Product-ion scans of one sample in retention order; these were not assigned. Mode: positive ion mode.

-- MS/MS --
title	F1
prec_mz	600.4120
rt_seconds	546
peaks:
    583.3546 33
    570.2603 51
    569.2807 45
    564.3605 58
    540.2474 30
    455.2617 38
    421.2741 39
    412.1944 40
    329.1938 50
    321.1745 41
    307.1906 34
    295.0120 55
    199.1318 30
    196.0842 30
    117.0921 106
    109.0743 50
    101.0619 1000
    89.0596 31

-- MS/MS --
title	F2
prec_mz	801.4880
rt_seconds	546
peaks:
    801.4979 1000
    783.4510 24
    739.3020 147
    738.1969 23
    700.3104 30
    690.2509 34
    642.2399 36
    641.2034 37
    619.1838 49
    612.2424 58
    609.2617 43
    591.1935 48
    568.5374 23
    558.1461 32
    475.1428 41
    323.8094 31
    193.0593 23
    160.0782 64

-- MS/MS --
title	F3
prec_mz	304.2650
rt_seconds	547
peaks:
    273.1037 106
    245.1109 111
    243.0950 1000
    243.0846 276
    242.0828 104
    230.1503 111
    216.0854 158
    204.0944 123
    199.1144 187
    171.1247 106
    157.1026 204
    157.0952 135
    143.0862 163
    129.0673 153
    121.1034 135
    80.0556 248
    80.0502 305
    57.0735 106

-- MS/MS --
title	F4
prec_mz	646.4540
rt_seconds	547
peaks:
    629.4487 280
    615.2960 293
    582.3809 240
    463.3237 362
    411.1863 313
    311.1302 352
    260.2333 391
    259.2332 252
    215.2086 518
    177.1178 977
    177.1056 256
    171.1786 289
    165.1670 323
    160.0878 313
    133.0933 792
    133.0856 1000
    127.1488 254
    89.0636 739

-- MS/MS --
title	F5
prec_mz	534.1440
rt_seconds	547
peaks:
    503.1560 95
    473.1402 191
    473.1240 272
    472.1288 1000
    442.1263 77
    437.1520 92
    422.1148 75
    414.1190 218
    413.1282 81
    405.1475 102
    404.1341 75
    386.1309 83
    374.1339 73
    333.1469 95
    303.1889 78
    294.0922 96
    294.0757 112
    182.1594 73

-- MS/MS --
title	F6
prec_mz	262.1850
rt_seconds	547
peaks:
    248.1377 166
    247.1402 522
    246.1274 1000
    234.1435 359
    234.1085 129
    231.1074 261
    216.1203 148
    176.1397 155
    166.0736 310
    161.1310 200
    159.1216 200
    146.0603 155
    136.1241 216
    121.1009 168
    107.0907 242
    107.0851 291
    105.0739 333
    95.0910 148

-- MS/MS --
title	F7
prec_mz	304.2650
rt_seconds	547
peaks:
    287.2594 79
    274.1132 130
    273.1040 97
    264.2332 95
    259.0991 77
    259.0904 73
    246.1189 57
    244.1779 63
    243.0937 1000
    231.1042 59
    204.0819 89
    185.0945 62
    177.1215 105
    130.0675 63
    129.0696 106
    80.0577 135
    80.0485 239
    69.0712 56

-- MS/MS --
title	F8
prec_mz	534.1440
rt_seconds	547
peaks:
    495.2806 216
    491.2744 163
    473.1246 320
    472.1419 1000
    472.1229 885
    442.1099 279
    441.1093 141
    414.1195 326
    413.1229 399
    384.1212 147
    371.1111 182
    357.1028 139
    346.1551 163
    294.0817 321
    294.0688 191
    284.0610 257
    260.1374 235
    95.0810 138

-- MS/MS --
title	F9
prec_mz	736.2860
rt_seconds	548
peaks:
    736.2898 112
    577.2250 368
    576.2188 1000
    545.2047 45
    462.1527 40
    461.1446 359
    431.1312 22
    430.1206 36

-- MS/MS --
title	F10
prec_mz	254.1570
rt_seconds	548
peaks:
    254.1568 1000
    238.1674 64
    225.1521 223
    224.1441 136
    212.1037 64
    211.1402 188
    211.1000 265
    211.0907 77
    198.1260 120
    185.1190 103
    184.1143 86
    183.1180 114
    178.0853 63
    172.1256 140
    171.1088 155
    171.0986 66
    170.0988 206
    167.0799 405

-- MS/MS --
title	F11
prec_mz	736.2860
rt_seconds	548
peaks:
    736.2957 144
    577.2224 323
    576.2215 1000
    546.2109 20
    545.2054 121
    462.1510 49
    461.1454 242
    431.1319 26
    160.0782 29

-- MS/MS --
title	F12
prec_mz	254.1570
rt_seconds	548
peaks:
    254.1562 1000
    239.1739 339
    238.1609 355
    225.1464 265
    225.1125 177
    224.1406 394
    211.1430 252
    211.1333 675
    211.1195 180
    211.1020 581
    210.1263 180
    196.1181 194
    196.1105 177
    196.0790 168
    171.1081 220
    171.1009 228
    170.1026 348
    167.0767 218

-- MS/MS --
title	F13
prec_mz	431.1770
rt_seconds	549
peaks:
    416.1444 170
    402.1271 132
    389.2910 149
    371.1933 132
    358.1339 565
    350.2465 144
    319.0917 372
    319.0762 1000
    309.1888 187
    301.1450 263
    286.2130 162
    284.0521 144
    271.2500 149
    259.0571 323
    171.0102 136
    167.0518 174
    145.0546 162
    141.0596 200

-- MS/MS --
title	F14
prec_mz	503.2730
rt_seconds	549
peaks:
    503.2708 168
    443.2552 61
    440.2615 63
    410.1201 61
    380.2148 64
    351.2745 92
    323.1845 56
    322.2022 139
    279.1830 88
    278.1799 1000
    278.1702 352
    266.0506 135
    159.0820 55
    150.0901 99
    147.1120 64
    103.0732 75
    103.0490 81
    103.0442 84

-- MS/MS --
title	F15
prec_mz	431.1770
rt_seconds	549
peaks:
    400.1460 578
    371.1823 358
    359.1505 512
    357.2179 439
    320.0920 488
    319.0910 1000
    319.0756 601
    309.1610 373
    301.1438 358
    293.2404 636
    289.1271 373
    258.1229 380
    252.2028 431
    233.1322 329
    207.0796 739
    189.0163 329
    171.0577 461
    169.1129 994

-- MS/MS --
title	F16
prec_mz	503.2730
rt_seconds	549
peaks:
    503.2786 145
    472.2283 163
    399.1708 116
    394.2685 108
    345.1860 163
    330.1998 111
    323.1891 240
    278.1959 124
    278.1742 1000
    264.1666 121
    235.1341 108
    205.1231 179
    161.0815 142
    160.0766 297
    111.0891 168
    107.0768 113
    103.0439 142
    103.0366 266

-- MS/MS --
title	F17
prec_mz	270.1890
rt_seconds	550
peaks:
    270.1863 1000
    252.1754 493
    227.1686 213
    215.1264 129
    214.1308 425
    214.1210 375
    213.1550 187
    200.1435 148
    200.1156 251
    200.1052 331
    199.1477 189
    199.1375 400
    198.1290 164
    186.0941 125
    185.1203 203
    184.1158 245
    172.1123 164
    171.1068 207

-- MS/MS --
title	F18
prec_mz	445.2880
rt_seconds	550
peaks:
    418.1265 876
    414.1476 575
    399.2767 685
    391.1524 466
    362.9167 383
    319.1874 438
    305.1696 616
    278.1804 1000
    259.0806 411
    257.1565 411
    256.1084 479
    251.1562 589
    160.0668 534
    151.1117 521
    145.0471 356
    135.0863 561
    118.0693 383
    109.0648 438

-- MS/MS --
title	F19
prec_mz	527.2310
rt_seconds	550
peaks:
    527.2242 220
    487.2687 299
    466.2289 555
    465.2144 1000
    369.2528 166
    367.1718 173
    357.1325 150
    335.6531 189
    320.0988 166
    221.1257 232
    221.1128 867
    209.1193 329
    208.1051 326
    201.0870 156
    177.0577 189
    152.0836 206
    123.0408 425
    108.0564 193

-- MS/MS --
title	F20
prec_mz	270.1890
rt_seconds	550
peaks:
    270.1904 610
    255.2022 194
    252.1785 537
    252.1702 266
    223.1436 384
    214.1559 207
    214.1252 752
    213.1510 340
    212.1444 199
    200.1523 207
    200.1098 1000
    199.1372 483
    198.1370 192
    188.1084 177
    184.1155 581
    172.1143 219
    119.0622 174
    95.0848 251

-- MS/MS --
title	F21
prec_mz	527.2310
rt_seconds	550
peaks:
    518.2821 195
    496.2369 262
    496.2131 261
    466.2283 257
    465.2473 280
    465.2129 1000
    465.1920 376
    407.1733 268
    392.2393 272
    311.1189 161
    222.1204 268
    221.1281 218
    221.1176 169
    221.1029 226
    208.1206 195
    208.0987 184
    177.1251 257
    123.0443 330

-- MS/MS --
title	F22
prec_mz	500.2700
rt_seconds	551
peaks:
    483.1948 964
    465.2644 691
    391.2040 872
    383.1885 1000
    381.1806 771
    370.1455 545
    341.0790 836
    335.1881 782
    311.1236 600
    306.8586 945
    265.1668 782
    237.1708 746
    224.0569 782
    133.0628 855
    127.0765 545
    97.0618 545
    89.0616 545
    80.0518 673

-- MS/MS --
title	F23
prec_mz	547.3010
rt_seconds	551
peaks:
    444.2019 32
    410.2543 106
    366.2212 31
    351.2150 40
    323.2111 62
    322.2000 132
    308.1728 36
    296.1890 33
    279.1853 100
    279.1749 154
    278.1767 1000
    163.0988 37
    160.0768 46
    150.0968 41
    131.0766 32
    130.0649 34
    103.0477 55
    103.0405 181

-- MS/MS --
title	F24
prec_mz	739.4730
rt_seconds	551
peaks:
    739.4788 1000
    721.2769 91
    709.3284 168
    708.3182 144
    703.3986 91
    681.3608 85
    652.2990 91
    636.7830 78
    635.3839 83
    600.3334 163
    598.2462 89
    528.2277 229
    492.2195 83
    486.2604 102
    457.9093 76
    375.2663 124
    286.1214 89
    133.1052 81

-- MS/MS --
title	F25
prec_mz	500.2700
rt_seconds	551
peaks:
    471.2508 479
    465.3159 521
    461.1704 1000
    403.6756 535
    319.1767 507
    302.7034 733
    299.1125 481
    289.1305 479
    279.1884 704
    260.1095 690
    235.1361 817
    209.1266 592
    199.0952 479
    188.0710 507
    160.0776 571
    160.0669 535
    133.0864 550
    123.0434 761

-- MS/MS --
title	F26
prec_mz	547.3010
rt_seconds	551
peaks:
    516.1578 27
    486.1447 35
    473.2849 27
    410.2631 44
    401.1588 32
    366.2275 37
    353.2428 31
    322.2013 158
    279.1798 135
    279.1683 38
    278.1772 1000
    274.1253 28
    166.0517 30
    150.0957 91
    147.1071 44
    147.0668 33
    103.0433 90
    103.0353 51

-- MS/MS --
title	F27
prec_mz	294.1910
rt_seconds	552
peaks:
    294.1877 1000
    278.1289 366
    278.1131 790
    263.0857 395
    252.1739 414
    251.1758 790
    224.1487 472
    222.1245 405
    211.1390 491
    208.1126 771
    196.1097 578
    160.1130 588
    149.1315 537
    121.0947 588
    119.0890 870
    99.0690 405
    93.0744 636
    79.0553 385

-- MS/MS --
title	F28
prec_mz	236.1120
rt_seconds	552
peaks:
    222.1274 132
    222.1050 105
    221.1314 255
    221.1192 577
    221.1098 156
    220.1138 341
    209.1023 126
    208.1087 165
    207.1128 628
    207.1018 847
    206.1002 288
    206.0928 173
    204.0910 77
    196.0911 108
    195.1009 121
    194.1116 156
    194.0964 1000
    193.0950 81

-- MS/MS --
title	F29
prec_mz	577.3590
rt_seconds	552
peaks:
    555.3185 469
    549.3345 556
    522.0460 494
    511.7179 506
    511.3503 543
    456.7724 420
    451.2282 519
    419.2147 432
    413.1370 407
    393.1595 383
    360.0895 506
    355.0663 630
    353.2316 469
    297.2228 457
    267.1756 383
    261.1525 531
    247.1022 741
    160.0743 1000

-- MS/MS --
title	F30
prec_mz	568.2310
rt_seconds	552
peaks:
    527.3248 602
    512.3052 458
    501.1698 494
    491.1923 686
    457.2087 398
    409.3191 434
    409.1248 1000
    384.6823 434
    354.1628 409
    342.2151 434
    336.1443 458
    288.1331 470
    283.0496 494
    261.1758 361
    207.0715 409
    160.0805 441
    160.0734 908
    153.0437 398

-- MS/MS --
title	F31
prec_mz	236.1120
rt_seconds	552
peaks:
    222.1260 79
    222.1168 38
    221.1259 309
    221.1141 147
    220.1168 225
    220.1061 109
    208.1099 70
    207.1260 37
    207.1052 1000
    206.0990 86
    206.0907 58
    195.1090 52
    195.1000 43
    195.0889 49
    194.0979 733
    168.1053 37
    165.0816 42
    93.0740 40

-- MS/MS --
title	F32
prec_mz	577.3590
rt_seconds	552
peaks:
    577.3666 1000
    547.2319 55
    537.2082 56
    416.3411 43
    415.2245 70
    404.6762 56
    398.1644 48
    380.2207 42
    362.1603 60
    360.3227 85
    351.1775 46
    329.0640 54
    307.2249 40
    283.2260 44
    263.1319 77
    253.1118 42
    215.0658 51
    184.0754 48

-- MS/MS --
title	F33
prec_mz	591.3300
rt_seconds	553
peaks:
    530.1984 77
    530.1807 49
    486.3002 50
    366.2358 58
    366.2188 59
    360.1137 92
    322.2087 152
    322.1950 60
    279.1914 117
    279.1788 179
    278.1743 1000
    217.0541 53
    205.1288 60
    192.1042 73
    191.0967 70
    160.0772 64
    133.0864 77
    103.0402 225

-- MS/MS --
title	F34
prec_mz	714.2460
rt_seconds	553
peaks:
    714.2513 64
    685.2997 67
    671.4199 43
    621.7876 55
    566.2709 56
    555.1809 342
    554.1797 1000
    552.1967 48
    545.7018 40
    524.1901 62
    524.1616 94
    523.1580 319
    522.2168 120
    500.5114 43
    496.3410 54
    408.1129 76
    305.1362 58
    160.0849 39

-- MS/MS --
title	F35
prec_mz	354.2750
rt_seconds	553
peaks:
    337.2323 210
    310.1256 327
    284.1410 210
    236.1950 916
    218.1923 228
    208.2210 181
    208.2039 1000
    206.1625 216
    196.0297 210
    189.0748 373
    166.1620 274
    152.1474 181
    138.1252 444
    124.1187 181
    117.0729 204
    109.1038 368
    93.0680 304
    87.0370 181

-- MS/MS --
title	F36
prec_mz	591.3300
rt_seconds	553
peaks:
    560.3059 92
    541.7791 82
    530.1887 43
    514.3221 43
    478.7945 54
    410.2574 89
    366.2370 85
    330.0872 38
    322.2092 47
    322.1963 46
    296.1235 76
    279.1777 74
    278.1768 1000
    207.0897 43
    206.1378 40
    130.0689 43
    103.0753 76
    103.0434 83

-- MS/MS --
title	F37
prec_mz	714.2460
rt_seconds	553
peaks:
    706.3821 67
    697.5263 142
    683.3969 158
    555.1794 355
    554.2393 60
    554.1945 317
    554.1752 1000
    525.1877 72
    523.1590 231
    507.0525 87
    486.1858 81
    474.1910 72
    408.1242 80
    396.1774 93
    371.2925 63
    261.1259 64
    206.0792 66
    160.0706 90

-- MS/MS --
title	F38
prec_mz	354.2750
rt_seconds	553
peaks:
    336.2094 169
    315.1927 251
    307.1015 186
    273.0838 180
    268.1349 202
    254.8767 705
    253.2088 240
    243.1002 142
    236.7986 301
    236.2013 260
    233.0915 224
    225.1701 180
    218.1875 213
    208.2092 1000
    166.1506 137
    152.1464 169
    145.0787 158
    67.0565 158

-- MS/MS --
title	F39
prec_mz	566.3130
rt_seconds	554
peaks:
    537.2377 1000
    536.2184 430
    507.1794 756
    496.2659 477
    483.2348 407
    458.1472 535
    457.6649 732
    438.1356 535
    383.2219 558
    366.1481 477
    319.1519 663
    309.0755 500
    275.1209 395
    218.0110 418
    184.0739 465
    160.0805 535
    157.1079 593
    136.0597 430

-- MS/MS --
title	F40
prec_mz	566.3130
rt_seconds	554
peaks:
    539.3492 315
    537.2792 296
    532.5512 278
    521.2488 407
    505.1761 389
    433.2538 407
    406.2397 1000
    325.1653 361
    309.0330 287
    281.2020 352
    277.1573 389
    245.0889 259
    229.1594 305
    225.1144 324
    160.0770 268
    157.0587 389
    133.0853 472
    104.1050 268

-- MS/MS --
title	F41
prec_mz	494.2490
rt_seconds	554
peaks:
    476.2037 926
    437.2092 605
    418.2095 543
    412.1275 938
    412.1133 543
    404.6716 630
    334.1560 518
    332.1187 469
    319.1526 518
    307.1618 580
    289.1151 494
    276.0428 469
    261.1395 531
    249.1153 481
    208.0945 481
    195.0057 1000
    176.9953 543
    160.0800 914

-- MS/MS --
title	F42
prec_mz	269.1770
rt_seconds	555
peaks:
    254.2021 136
    252.1796 401
    252.1698 262
    241.1777 164
    228.1358 147
    227.1725 158
    226.1605 294
    225.1575 201
    214.1298 257
    213.1500 147
    212.1477 315
    212.1386 180
    200.1086 141
    199.1349 806
    198.1281 274
    186.0991 277
    185.1195 1000
    184.1102 229

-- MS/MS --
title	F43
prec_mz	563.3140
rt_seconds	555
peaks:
    546.3376 447
    533.2314 328
    449.2776 356
    430.2708 341
    429.2631 1000
    402.1399 292
    371.1924 260
    336.2259 547
    273.0929 251
    253.1491 255
    252.1085 255
    236.1367 251
    235.1303 457
    207.1409 260
    205.1221 265
    185.1395 237
    160.0806 237
    144.0781 310

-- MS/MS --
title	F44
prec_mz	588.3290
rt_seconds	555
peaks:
    571.2345 797
    545.3658 765
    543.1197 578
    529.3010 594
    527.2219 609
    527.1354 640
    490.2989 734
    479.2007 906
    443.1804 515
    440.1417 906
    401.1720 625
    308.1536 594
    290.2043 515
    279.1541 750
    261.1552 515
    246.0916 750
    160.0675 674
    130.0648 1000

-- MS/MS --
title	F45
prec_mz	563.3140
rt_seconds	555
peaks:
    563.3220 1000
    518.2048 88
    447.1892 81
    445.3545 66
    445.2539 87
    439.1259 68
    430.2664 160
    429.2668 107
    429.2465 156
    425.1234 66
    416.1894 90
    372.1237 68
    358.0850 72
    336.2260 169
    335.2184 298
    235.1244 70
    190.1015 109
    184.0742 74

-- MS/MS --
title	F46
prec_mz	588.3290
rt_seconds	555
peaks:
    557.2213 490
    528.2921 357
    527.1699 521
    510.2448 398
    506.1703 327
    499.2725 368
    485.2959 316
    457.3092 571
    431.8293 327
    401.1721 418
    381.6544 1000
    281.1237 357
    216.1533 510
    200.0813 602
    190.1054 327
    169.0819 337
    160.0822 819
    160.0752 866

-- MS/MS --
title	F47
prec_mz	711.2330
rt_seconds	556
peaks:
    681.2254 49
    680.2272 101
    674.3051 45
    650.2399 54
    650.2125 259
    649.2103 1000
    619.2071 66
    619.1819 76
    618.2114 53
    587.1689 72
    524.1652 44
    458.1607 48
    457.1481 49
    456.1344 58
    456.1174 62
    440.1414 79
    426.1323 73
    160.0787 74

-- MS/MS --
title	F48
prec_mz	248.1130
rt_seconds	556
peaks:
    234.1216 221
    233.1215 824
    232.1127 1000
    225.8015 48
    219.0956 99
    218.0993 92
    207.1110 75
    207.1010 81
    206.1028 305
    206.0935 319
    193.0651 81
    192.1478 77
    192.0953 132
    178.0819 48
    176.0528 78
    168.0865 65
    165.1337 48
    160.1209 49

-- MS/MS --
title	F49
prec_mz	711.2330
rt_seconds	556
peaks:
    680.2389 91
    650.2156 592
    649.2382 136
    649.2065 1000
    620.1988 93
    619.1932 220
    618.1828 55
    605.2126 55
    588.1875 172
    587.1683 246
    569.1590 83
    471.1480 125
    470.1526 160
    456.1259 118
    440.1328 175
    418.2223 100
    377.2768 59
    339.0763 79

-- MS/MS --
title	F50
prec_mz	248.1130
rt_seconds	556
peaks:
    234.1207 85
    234.0820 58
    233.1216 980
    232.1135 1000
    220.1127 61
    219.1022 97
    218.1021 69
    207.1092 77
    206.0995 579
    204.9922 61
    193.0930 105
    192.0979 80
    191.0980 87
    189.0835 55
    163.0368 71
    151.0164 71
    137.1042 68
    91.0632 67

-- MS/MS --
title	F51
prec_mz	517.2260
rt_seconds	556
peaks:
    517.2256 47
    459.2535 306
    390.3191 50
    363.1854 59
    357.1713 28
    335.1987 26
    303.1642 51
    289.1502 37
    274.1013 26
    256.0995 43
    200.0740 30
    174.0629 31
    161.0830 117
    160.0770 1000
    145.0556 137
    128.0534 49
    117.0562 83
    104.1106 103

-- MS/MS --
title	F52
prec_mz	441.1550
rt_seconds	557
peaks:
    423.2794 161
    379.1380 118
    359.1525 338
    289.1405 123
    285.1006 134
    281.1061 153
    275.1224 234
    267.0929 132
    260.1040 110
    259.1137 144
    258.1139 461
    257.1084 1000
    256.1056 332
    243.0940 238
    172.0728 185
    147.0887 109
    144.0455 110
    111.0422 199

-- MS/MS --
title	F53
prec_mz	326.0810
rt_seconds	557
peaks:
    308.1631 185
    286.2164 188
    285.1986 157
    285.1102 123
    269.2186 111
    256.1209 182
    207.0642 111
    185.0472 120
    170.0738 128
    170.0672 177
    157.0543 135
    157.0471 178
    144.0863 125
    143.0837 198
    143.0773 315
    143.0718 120
    115.0543 200
    111.0446 1000

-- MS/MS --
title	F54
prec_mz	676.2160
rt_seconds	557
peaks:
    615.2054 100
    615.1827 176
    614.2042 337
    614.1839 568
    585.1815 269
    584.1831 462
    584.1646 162
    583.1733 322
    410.1693 109
    409.1534 401
    326.0669 106
    325.0562 163
    312.1202 200
    311.1155 1000
    281.1108 174
    281.0989 231
    279.0870 95
    199.0237 115

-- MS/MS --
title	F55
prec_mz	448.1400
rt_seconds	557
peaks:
    431.2868 33
    430.2943 36
    417.1454 42
    387.1331 223
    386.1309 1000
    377.7512 38
    371.2560 43
    368.2458 71
    362.7014 41
    359.1232 44
    305.2209 42
    304.1349 32
    301.0987 39
    268.1187 33
    262.1706 32
    235.1441 36
    171.1055 33
    124.0856 31

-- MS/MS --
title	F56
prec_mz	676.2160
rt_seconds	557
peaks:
    615.1929 405
    614.2106 230
    614.1866 752
    585.1956 229
    585.1746 219
    584.1786 987
    583.1938 142
    583.1692 215
    546.2792 177
    442.1588 105
    409.1555 524
    396.1498 106
    328.0758 121
    325.0633 173
    312.1242 201
    311.1321 360
    311.1135 1000
    281.1051 518

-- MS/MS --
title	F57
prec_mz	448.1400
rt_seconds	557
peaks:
    431.2749 85
    418.1778 99
    417.1607 79
    389.2401 66
    387.1570 74
    387.1322 272
    386.1338 1000
    367.0310 62
    359.1281 66
    332.1991 70
    327.2514 66
    293.1154 135
    289.1268 72
    287.1226 93
    268.1786 74
    211.1113 134
    180.2115 85
    134.0644 54

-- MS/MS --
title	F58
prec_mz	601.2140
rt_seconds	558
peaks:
    571.2245 185
    571.2097 91
    570.2279 276
    570.2071 346
    540.1976 150
    539.1953 525
    392.1673 183
    362.1281 457
    361.1153 165
    331.1057 1000
    330.1018 598
    330.0919 289
    329.0888 372
    300.0896 435
    299.0780 119
    171.0246 145
    170.0196 399
    152.0517 194

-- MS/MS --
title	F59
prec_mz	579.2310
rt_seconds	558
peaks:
    517.2167 184
    489.2520 110
    414.1455 89
    371.1849 184
    370.1800 1000
    357.1589 86
    356.1639 335
    308.1176 93
    277.1147 89
    276.0935 226
    265.0985 100
    241.1313 120
    241.1211 238
    178.0630 126
    160.0750 115
    146.0236 176
    135.0862 349
    133.0915 123

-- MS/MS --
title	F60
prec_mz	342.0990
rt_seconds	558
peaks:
    328.1265 598
    327.1247 1000
    327.1098 272
    326.2597 149
    326.1293 243
    300.1414 146
    299.1289 149
    296.0215 153
    235.1171 160
    235.1015 264
    225.0839 156
    220.1115 146
    169.1096 337
    157.1081 389
    157.0882 195
    137.1022 153
    119.0474 261
    91.0551 250

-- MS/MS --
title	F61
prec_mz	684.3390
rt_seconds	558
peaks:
    684.3322 902
    655.2358 521
    654.2869 704
    653.3952 535
    653.2052 606
    651.2411 620
    650.9672 549
    640.2352 916
    622.2332 761
    581.3846 1000
    510.2632 535
    476.2256 521
    451.7490 888
    377.2725 620
    355.1600 535
    334.1069 634
    295.1564 521
    160.0792 578

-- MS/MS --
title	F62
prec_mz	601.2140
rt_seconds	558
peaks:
    601.2185 60
    571.2307 63
    571.2065 132
    570.2092 222
    556.2066 53
    540.2020 149
    539.1988 297
    510.3773 77
    392.1776 73
    361.1159 288
    331.1213 72
    331.1049 424
    330.0997 1000
    329.0916 168
    301.0932 93
    300.0878 394
    170.0225 308
    152.0476 83

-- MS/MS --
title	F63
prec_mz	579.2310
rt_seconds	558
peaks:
    518.2241 194
    501.2163 186
    499.2121 297
    400.2169 194
    371.1844 228
    370.1965 610
    370.1801 1000
    356.1739 602
    356.1633 313
    355.1682 135
    289.0941 184
    277.0853 148
    276.0986 168
    248.9979 145
    241.1346 251
    241.1229 317
    146.0267 354
    135.0804 181

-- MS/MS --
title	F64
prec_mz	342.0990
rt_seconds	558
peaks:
    328.1331 476
    327.1317 1000
    327.1198 390
    315.1085 292
    314.1513 307
    311.1418 292
    308.1260 299
    301.2374 622
    301.1250 353
    297.2322 292
    265.8200 430
    217.1031 399
    212.0875 438
    195.0898 875
    179.0869 276
    119.0445 399
    109.1103 299
    97.0981 292

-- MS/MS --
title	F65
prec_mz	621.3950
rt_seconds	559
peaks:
    610.2972 559
    604.3505 506
    590.3146 532
    581.3354 598
    580.2914 805
    523.3202 1000
    486.0958 519
    479.1649 494
    414.1613 779
    410.1544 572
    397.1529 779
    387.1567 753
    385.1263 559
    377.1414 559
    223.1054 701
    160.0748 987
    153.0593 611
    125.1001 728

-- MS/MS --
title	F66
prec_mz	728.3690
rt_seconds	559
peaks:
    728.3798 1000
    711.4067 132
    697.4265 86
    697.2904 231
    665.2005 76
    570.1926 80
    569.2147 92
    568.2032 431
    537.1685 80
    536.1971 120
    531.7813 76
    515.2918 99
    504.1385 80
    481.1443 76
    366.7067 78
    318.0634 99
    160.0775 94
    117.0615 73

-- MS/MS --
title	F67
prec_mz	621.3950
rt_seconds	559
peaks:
    606.3616 593
    521.0539 264
    510.3069 257
    474.2038 272
    462.2106 379
    459.2287 236
    456.1565 1000
    413.1585 386
    389.2368 386
    369.2362 314
    366.2267 279
    348.1877 364
    340.1287 321
    301.0887 279
    278.1751 436
    277.1742 350
    230.0336 386
    201.1441 236

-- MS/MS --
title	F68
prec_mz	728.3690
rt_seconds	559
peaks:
    698.2700 255
    667.2474 311
    666.3331 304
    573.6375 410
    568.2271 727
    568.2023 1000
    567.2250 346
    567.1865 368
    565.2545 460
    537.1956 538
    530.1499 241
    445.1822 248
    379.1937 311
    341.1358 368
    331.2297 297
    322.6890 248
    207.1025 446
    160.0744 311

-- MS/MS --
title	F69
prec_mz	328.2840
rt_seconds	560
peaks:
    311.1613 241
    296.0816 561
    294.0964 232
    287.1230 216
    272.2426 216
    270.2269 273
    259.0737 409
    255.0278 216
    243.0449 241
    242.1954 241
    221.0688 289
    160.1129 281
    143.0578 224
    135.0494 289
    130.0336 265
    104.0759 1000
    104.0696 852
    98.9745 265

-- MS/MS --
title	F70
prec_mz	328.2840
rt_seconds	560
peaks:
    296.1666 204
    271.2189 197
    271.1372 212
    270.0924 331
    242.1926 247
    242.0283 268
    223.1575 212
    220.2013 183
    218.1613 190
    209.1021 275
    203.0975 233
    172.1116 204
    167.1420 289
    146.0616 254
    135.1210 282
    131.0891 296
    104.0716 1000
    103.0303 501

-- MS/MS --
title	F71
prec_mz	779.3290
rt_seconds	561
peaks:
    779.3243 31
    619.2625 36
    589.2503 21
    588.2473 102
    460.1905 37
    459.1819 138
    161.0808 102
    160.0761 1000
    145.0527 46

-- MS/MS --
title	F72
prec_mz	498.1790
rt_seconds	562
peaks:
    320.1178 96
    290.1003 56
    289.0978 200
    275.1234 44
    261.1036 83
    260.0960 52
    259.0863 41
    258.1139 120
    257.1073 293
    245.1073 52
    243.0923 165
    178.0515 64
    162.0553 372
    161.0780 54
    160.0757 1000
    148.0378 44
    146.0239 208
    145.0535 110

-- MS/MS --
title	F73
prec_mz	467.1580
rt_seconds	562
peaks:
    387.1352 105
    386.1354 72
    359.1456 49
    288.0898 70
    260.0962 134
    259.1210 101
    259.0875 71
    258.1130 697
    257.1085 1000
    256.1005 62
    245.1056 173
    244.0956 302
    243.0921 568
    178.0506 72
    148.0399 205
    146.0291 134
    146.0201 106
    130.0716 57

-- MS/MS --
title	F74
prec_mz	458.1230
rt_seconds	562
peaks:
    427.1283 83
    426.1382 112
    426.1239 324
    399.1514 74
    399.1319 164
    398.1290 1000
    377.1745 70
    376.1936 105
    376.1805 345
    335.1548 427
    311.0728 83
    281.1096 70
    280.0972 108
    269.0706 87
    268.1425 80
    260.2517 70
    143.0354 71
    115.0379 90

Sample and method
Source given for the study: cover crops
Preparation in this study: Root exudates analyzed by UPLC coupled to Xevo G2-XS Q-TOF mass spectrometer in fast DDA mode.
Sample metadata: material: root exudate
Title: CoverCrop RootExudates LCMS/MS DDA
